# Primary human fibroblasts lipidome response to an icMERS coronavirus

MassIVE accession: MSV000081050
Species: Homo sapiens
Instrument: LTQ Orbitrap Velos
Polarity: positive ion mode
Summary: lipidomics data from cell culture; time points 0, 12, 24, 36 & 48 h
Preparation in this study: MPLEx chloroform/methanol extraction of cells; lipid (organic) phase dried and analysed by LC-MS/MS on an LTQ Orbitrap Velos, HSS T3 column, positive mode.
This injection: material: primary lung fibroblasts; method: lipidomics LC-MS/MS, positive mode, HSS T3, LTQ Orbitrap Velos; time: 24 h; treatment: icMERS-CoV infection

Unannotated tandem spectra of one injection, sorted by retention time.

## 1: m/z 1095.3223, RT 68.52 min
490.559 30
491.516 50
492.442 44
734.884 20
735.735 21
823.897 20
1034.168 36
1060.155 21
1077.235 100
1078.146 53

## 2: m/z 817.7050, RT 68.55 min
183.992 100
185.000 26
185.995 9
799.831 24

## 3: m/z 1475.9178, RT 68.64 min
855.653 36
873.716 32
875.668 65
877.724 32
881.700 32
899.743 63
901.730 100
1416.121 33
1457.997 24
1458.735 23

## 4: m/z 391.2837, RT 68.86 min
71.044 12
113.060 28
148.949 100
166.953 22
261.055 15
279.117 98

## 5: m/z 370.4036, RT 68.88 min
135.173 51
161.115 73
162.192 67
189.191 50
190.165 54
204.223 52
243.235 41
244.252 100
258.283 54
259.258 44

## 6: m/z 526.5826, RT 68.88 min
268.300 33
269.303 43
270.307 5
296.331 30
297.335 46
298.338 7
301.329 5
507.569 32
508.572 11
526.583 100

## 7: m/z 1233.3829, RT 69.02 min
311.181 45
459.270 50
600.615 43
697.098 73
918.715 58
1176.328 46
1198.202 97
1216.567 100
1217.442 89
1225.095 55

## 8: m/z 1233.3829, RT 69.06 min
510.517 36
533.660 30
612.750 33
680.930 43
837.443 23
924.289 49
1189.199 24
1215.138 99
1216.288 100
1224.523 28

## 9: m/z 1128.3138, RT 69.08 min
149.045 77
221.084 100
225.043 72
281.051 74
285.009 45
299.062 58
341.017 62
355.070 95
356.070 41
359.028 67

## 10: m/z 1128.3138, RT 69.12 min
149.045 65
221.084 96
225.043 65
239.095 33
281.051 75
285.010 48
299.062 67
341.017 75
355.070 100
359.028 79

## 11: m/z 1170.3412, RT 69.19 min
532.464 95
546.493 24
837.900 71
893.881 32
919.702 51
1083.054 24
1099.680 29
1111.304 48
1123.535 24
1153.318 100

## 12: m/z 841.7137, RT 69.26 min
183.945 100
781.766 6
782.707 13
823.773 35

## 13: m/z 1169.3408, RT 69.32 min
448.434 26
518.390 27
546.500 25
837.974 46
990.812 34
1043.625 38
1112.159 27
1133.624 34
1152.331 100
1153.132 44

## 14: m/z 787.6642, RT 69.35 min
183.988 100
769.722 25

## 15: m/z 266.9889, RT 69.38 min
137.129 8
189.184 5
207.237 16
209.140 10
211.193 8
231.282 16
239.300 9
248.088 13
249.212 100
250.297 14

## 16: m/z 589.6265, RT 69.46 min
151.087 10
365.392 8
421.506 13
435.661 7
449.707 6
491.659 7
505.676 9
543.734 15
553.760 8
571.677 100

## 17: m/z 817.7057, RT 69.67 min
184.048 100
185.012 25
186.013 8
799.915 22

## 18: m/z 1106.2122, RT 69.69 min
296.331 8
297.335 5
552.609 60
553.611 100
554.614 48
555.616 6

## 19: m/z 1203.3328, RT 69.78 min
281.039 43
341.139 41
355.124 76
356.147 27
429.155 100
430.229 66
503.255 43
504.216 25
650.862 30
651.899 40

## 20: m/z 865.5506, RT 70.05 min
146.982 31
184.073 100
185.077 9
340.002 6
614.527 18
660.593 6
681.635 46
682.643 45
805.636 11
806.636 19

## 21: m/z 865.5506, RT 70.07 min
473.679 15
552.779 22
682.785 8
780.624 6
804.961 6
805.787 41
806.793 100
807.676 38
847.496 10
848.217 22

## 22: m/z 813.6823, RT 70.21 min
183.965 100
557.558 4
753.694 10
754.633 5
795.810 25

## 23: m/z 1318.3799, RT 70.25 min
557.637 19
571.664 28
634.448 15
666.729 13
694.609 20
837.757 22
909.112 17
1129.950 14
1231.126 23
1300.343 100

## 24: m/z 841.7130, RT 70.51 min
184.012 100
781.804 6
782.826 13
823.812 33

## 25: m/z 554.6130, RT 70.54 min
296.567 26
297.555 30
535.921 100

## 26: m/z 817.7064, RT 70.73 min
184.018 100
184.980 24
186.009 8
799.157 4
799.832 30

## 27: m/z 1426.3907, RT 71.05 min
340.992 38
355.011 100
356.120 34
357.109 34
429.103 98
430.186 73
431.099 34
503.167 46
504.188 35
505.141 19

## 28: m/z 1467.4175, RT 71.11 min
604.564 38
701.964 45
840.813 100
907.910 23
1277.273 38
1365.910 27
1393.429 30
1407.568 46
1423.394 28
1449.461 23

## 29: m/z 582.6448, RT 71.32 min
563.827 100
564.798 14

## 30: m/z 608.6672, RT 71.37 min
552.499 17
589.842 14
590.826 100
591.784 63

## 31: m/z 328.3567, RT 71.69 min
175.047 5
250.972 10
253.064 24
268.128 7
269.200 7
310.367 100
311.308 32

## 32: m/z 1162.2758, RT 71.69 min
580.638 47
581.642 100
582.645 58
583.647 5

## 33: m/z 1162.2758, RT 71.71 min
580.823 55
581.766 100
582.708 51

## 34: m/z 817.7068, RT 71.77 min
184.016 100
185.001 23
185.995 7
581.839 7
799.827 26

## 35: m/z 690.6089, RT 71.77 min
184.074 8
284.298 4
312.326 69
340.357 100
368.388 7

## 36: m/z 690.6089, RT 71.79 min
284.318 6
312.357 72
340.403 100
369.425 13
370.384 39
371.448 20
654.642 6
655.848 6
672.709 38
673.785 30

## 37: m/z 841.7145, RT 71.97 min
184.005 100
782.739 9
823.835 40

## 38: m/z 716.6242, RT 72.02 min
95.085 23
151.147 20
184.073 100
347.703 17
351.826 18
401.887 16
414.903 18
538.116 17
575.501 42
578.643 18

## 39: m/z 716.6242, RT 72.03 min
369.369 46
370.398 100
371.399 56
575.636 6
698.802 9
699.712 33

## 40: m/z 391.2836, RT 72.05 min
71.055 13
113.062 31
148.955 100
166.988 19
261.058 16
279.130 93
373.296 5

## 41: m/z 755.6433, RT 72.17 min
387.256 98
510.449 14
573.781 21
610.899 14
614.811 23
670.817 23
695.703 17
696.695 40
697.745 43
737.761 100

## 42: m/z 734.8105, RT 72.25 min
184.050 17
716.959 22
717.894 100

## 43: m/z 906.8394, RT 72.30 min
578.621 14
579.629 17
580.648 14
603.672 16
604.640 60
605.639 90
606.644 89
607.636 100
633.656 15
889.932 28

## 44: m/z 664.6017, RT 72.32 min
356.419 29
369.406 11
370.456 17
483.328 8
553.468 9
608.637 16
609.496 100
646.965 23
647.788 31
648.780 23

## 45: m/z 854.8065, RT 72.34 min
184.107 5
551.665 27
552.717 79
553.632 85
579.768 30
580.694 92
581.657 100
608.792 6
609.818 12
836.979 19

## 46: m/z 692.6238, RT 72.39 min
370.430 47
371.412 32
632.688 5
674.718 33
675.798 100

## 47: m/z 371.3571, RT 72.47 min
162.156 48
204.187 46
234.240 58
244.260 87
245.308 80
258.316 51
259.207 100
260.302 51
288.300 56
289.276 64

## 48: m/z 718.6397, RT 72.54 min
184.073 88
340.357 100
577.518 5

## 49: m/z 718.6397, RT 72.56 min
184.068 10
340.375 76
351.238 9
369.373 47
370.369 100
371.378 55
577.670 30
700.941 16
701.786 29

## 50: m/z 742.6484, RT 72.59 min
92.864 16
171.837 18
184.073 54
386.123 16
400.408 15
481.700 18
609.668 23
610.675 62
611.680 100
626.010 17

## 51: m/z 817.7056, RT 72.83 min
183.981 100
185.005 19
185.989 8
799.797 34

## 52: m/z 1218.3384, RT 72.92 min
609.009 52
609.840 100
610.711 50

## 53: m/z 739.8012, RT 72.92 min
132.138 11
608.670 100
609.674 12

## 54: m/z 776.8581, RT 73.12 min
392.459 5
758.926 20
759.921 100

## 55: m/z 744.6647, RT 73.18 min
184.073 100
375.144 9
376.149 8
603.533 17

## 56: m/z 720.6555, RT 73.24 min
184.028 100
291.279 7
338.405 8
353.380 15
370.431 75
579.699 23
608.998 7
662.624 11
702.857 56
703.865 84

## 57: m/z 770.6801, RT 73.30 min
123.117 8
184.073 100
274.185 5
341.300 5
369.349 7
563.894 4
564.464 5
565.554 12
629.543 7
711.529 18

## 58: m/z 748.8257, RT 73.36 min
183.993 100
364.269 12
381.309 31
607.693 5
730.764 11
731.866 25

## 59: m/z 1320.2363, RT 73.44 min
695.511 24
709.437 25
710.045 23
736.761 37
737.822 99
1092.136 22
1274.498 21
1284.195 45
1302.205 100
1303.164 77

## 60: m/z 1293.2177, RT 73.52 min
609.599 14
897.593 19
905.963 15
1042.062 35
1057.986 14
1233.798 16
1242.316 14
1258.495 21
1274.432 20
1275.413 100

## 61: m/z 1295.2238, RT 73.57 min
1041.044 40
1042.992 62
1068.616 28
1098.404 32
1113.021 36
1153.639 28
1221.927 43
1235.332 36
1276.511 37
1277.598 100

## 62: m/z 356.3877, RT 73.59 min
338.378 12
356.389 100

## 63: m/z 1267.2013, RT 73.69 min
1024.185 18
1095.051 21
1138.346 15
1152.458 22
1172.879 29
1181.319 18
1208.658 32
1224.896 15
1250.385 100
1251.362 38

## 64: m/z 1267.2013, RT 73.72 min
288.337 20
678.674 15
927.309 15
956.071 27
1023.385 17
1100.969 19
1123.448 15
1207.242 41
1231.517 57
1249.423 100

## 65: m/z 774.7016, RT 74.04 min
183.965 100
369.333 16
370.301 33
371.448 17
390.342 14
510.494 5
714.580 8
731.645 7
756.634 28
757.802 33

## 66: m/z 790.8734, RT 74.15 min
184.016 100
186.089 9
300.370 11
534.758 15
592.762 10
605.704 37
649.701 36
747.689 20
772.842 62
773.924 98

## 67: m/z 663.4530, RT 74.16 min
338.378 29
350.378 12
352.394 37
353.400 8
439.202 18
495.265 100
551.328 58
607.393 16
644.705 17
645.710 10

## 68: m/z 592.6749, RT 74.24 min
591.665 11
592.350 1
592.393 1
592.436 1
592.480 1
592.524 1
592.675 100
592.829 1
592.872 1
592.916 1

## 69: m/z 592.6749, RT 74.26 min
592.107 21
592.817 100

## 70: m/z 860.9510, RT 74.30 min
802.929 5
842.473 11
843.421 39
844.056 100

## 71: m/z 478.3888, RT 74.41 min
191.211 10
293.228 10
341.337 13
419.411 15
421.373 19
433.462 28
442.540 18
460.416 100
461.403 77
462.384 11

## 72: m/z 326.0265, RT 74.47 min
183.142 8
254.311 7
265.144 13
266.046 100
267.150 85
268.138 11
290.351 13
307.345 18
308.298 82
309.324 47

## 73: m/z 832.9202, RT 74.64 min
119.871 5
184.073 100
185.078 5
235.837 5
337.240 6
451.504 5
463.344 5
471.450 5
607.720 5
832.931 21

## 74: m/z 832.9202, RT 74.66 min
184.033 30
547.576 14
561.721 28
649.718 18
691.880 17
772.850 19
773.779 48
774.771 14
814.858 73
815.890 100

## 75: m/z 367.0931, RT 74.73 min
179.142 68
224.979 98
309.046 100
310.933 96
349.310 83

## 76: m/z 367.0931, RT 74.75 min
307.273 6
309.025 100
331.379 5
340.087 28
349.327 34
350.296 5

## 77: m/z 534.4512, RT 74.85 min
393.276 15
449.475 10
474.371 19
475.469 16
476.447 11
489.374 10
492.666 11
498.759 10
516.553 100
517.547 66

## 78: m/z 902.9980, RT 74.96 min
603.652 10
842.885 6
884.992 29
886.027 100

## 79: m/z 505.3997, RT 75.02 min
380.363 6
431.395 6
447.361 20
460.872 6
469.755 9
478.532 8
486.505 6
487.540 100
488.522 19
497.172 5

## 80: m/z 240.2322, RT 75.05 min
98.079 11
100.068 44
138.168 12
168.025 11
180.218 40
181.165 89
181.977 82
204.259 13
222.203 100
223.175 51

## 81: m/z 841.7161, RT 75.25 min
183.991 100
756.705 6
782.703 10
783.817 5
823.948 39

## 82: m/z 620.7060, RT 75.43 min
619.694 36
620.439 1
620.485 1
620.528 1
620.705 100
620.893 1
620.925 1
620.972 1
621.110 1

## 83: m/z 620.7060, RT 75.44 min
602.620 92
603.549 100

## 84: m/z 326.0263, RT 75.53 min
222.994 5
223.978 4
224.979 35
266.005 43
266.989 100

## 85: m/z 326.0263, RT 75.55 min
265.138 10
266.054 100
267.119 87
269.321 10
280.240 13
284.209 15
290.252 13
307.341 22
308.321 51
309.245 17

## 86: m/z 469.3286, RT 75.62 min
213.165 19
329.261 25
409.331 42
411.273 13
439.356 58
440.114 42
451.422 93
452.520 100
460.313 37
461.174 36

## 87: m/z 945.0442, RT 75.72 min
575.773 4
636.927 12
647.028 4
860.907 4
885.910 19
886.815 5
926.322 13
927.201 44
928.161 100

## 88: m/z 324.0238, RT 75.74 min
209.209 10
211.005 8
263.929 75
265.030 68
266.120 17
279.266 16
282.209 18
305.293 54
306.294 100
307.278 24

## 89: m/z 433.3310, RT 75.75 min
98.984 100
123.117 5
133.086 5
141.170 4
149.023 50
208.953 21
210.950 30
219.133 5
253.909 4

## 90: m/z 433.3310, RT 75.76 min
127.083 52
141.111 63
149.069 32
275.123 84
289.152 100
293.223 35
321.060 71
323.075 36
415.436 88
416.408 51

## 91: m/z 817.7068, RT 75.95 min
183.995 100
185.028 17
186.058 8
799.807 28

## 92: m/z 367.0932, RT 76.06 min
307.196 9
309.022 100
321.178 5
331.351 8
340.028 31
349.228 49
350.229 4

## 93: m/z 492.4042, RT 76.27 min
407.234 9
432.476 13
433.324 9
434.338 13
447.467 100
450.466 6
456.665 10
474.477 59
475.388 37
483.938 8

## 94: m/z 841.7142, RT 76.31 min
183.989 100
756.715 8
781.704 5
782.666 14
823.849 36

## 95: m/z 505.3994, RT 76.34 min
295.311 7
429.430 7
443.528 8
444.673 13
445.398 26
447.412 8
460.341 10
487.466 100
488.466 20
496.954 20

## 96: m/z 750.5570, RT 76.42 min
183.989 71
301.287 25
364.342 68
387.351 16
390.246 73
609.521 19
626.688 65
732.504 100
733.611 24
742.919 17

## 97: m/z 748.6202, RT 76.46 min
184.018 100
300.353 30
364.370 12
607.832 8
730.709 10

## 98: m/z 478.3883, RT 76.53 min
293.278 9
418.281 22
419.241 20
420.474 13
421.196 8
432.778 8
443.425 16
448.754 10
460.444 100
461.475 58

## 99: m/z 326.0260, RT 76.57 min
132.130 8
264.248 6
266.075 100
266.993 50
268.301 15
281.073 14
284.074 7
291.322 8
308.327 60
309.307 12

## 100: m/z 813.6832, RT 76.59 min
184.004 100
754.694 8
795.777 31
796.750 5

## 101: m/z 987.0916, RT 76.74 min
439.360 40
658.644 26
735.820 37
776.774 29
869.318 25
889.970 37
945.567 25
968.962 100
970.023 75
978.864 24

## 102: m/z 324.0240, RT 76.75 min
222.977 67
264.003 38
264.987 100

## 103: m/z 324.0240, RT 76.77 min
180.107 11
238.267 15
263.207 24
264.089 100
265.016 92
265.990 14
279.176 11
305.342 60
306.231 83
307.303 35

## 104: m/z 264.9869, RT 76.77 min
133.141 5
221.993 15
222.977 100
223.978 76
224.979 41
264.986 57

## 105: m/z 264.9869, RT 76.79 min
132.078 64
133.070 89
134.125 16
180.834 11
205.147 11
219.166 8
223.160 7
237.163 7
246.257 10
247.135 100

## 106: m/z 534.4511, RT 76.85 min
296.341 18
420.493 9
474.508 39
477.385 10
491.448 9
498.452 15
516.496 100
517.394 54
518.375 10
525.965 22

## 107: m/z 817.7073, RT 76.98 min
184.025 100
184.999 17
186.037 6
799.932 24

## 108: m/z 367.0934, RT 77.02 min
306.983 15
308.091 9
309.077 100
321.356 5
331.312 9
340.197 30
349.345 51
350.347 8

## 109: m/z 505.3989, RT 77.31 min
391.411 10
423.331 10
433.712 11
445.415 15
446.405 13
447.332 22
459.554 11
487.473 100
488.549 33
497.016 37

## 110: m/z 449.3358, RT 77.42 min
141.110 21
142.151 25
289.198 17
290.176 36
291.147 64
309.357 16
389.310 23
391.251 16
431.460 100
432.345 12

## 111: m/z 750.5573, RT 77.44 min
184.006 100
185.084 16
364.299 75
390.266 52
392.440 35
609.659 36
626.625 76
663.569 15
692.099 18
732.828 37

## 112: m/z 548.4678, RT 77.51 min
306.246 22
436.369 13
471.559 14
475.397 100
488.454 20
490.446 46
513.202 14
530.473 63
531.426 52
540.151 47

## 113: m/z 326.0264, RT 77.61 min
265.250 5
266.041 100
267.081 55
283.254 5
294.230 6
308.338 53
309.251 10

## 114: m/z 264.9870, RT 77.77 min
133.142 4
207.004 4
221.993 15
222.977 100
223.978 75
224.979 40
247.972 5
264.986 66

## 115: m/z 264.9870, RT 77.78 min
123.091 10
132.084 92
133.061 89
133.999 22
139.059 11
181.041 14
209.194 11
223.141 14
237.199 11
247.221 100

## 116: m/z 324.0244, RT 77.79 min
222.977 43
264.003 42
264.987 100

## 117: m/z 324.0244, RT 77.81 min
179.071 10
210.162 17
264.029 82
264.976 67
266.166 19
278.262 11
288.327 11
305.320 42
306.279 100
307.238 21

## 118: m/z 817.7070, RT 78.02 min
183.953 100
184.978 25
186.062 5
799.748 26
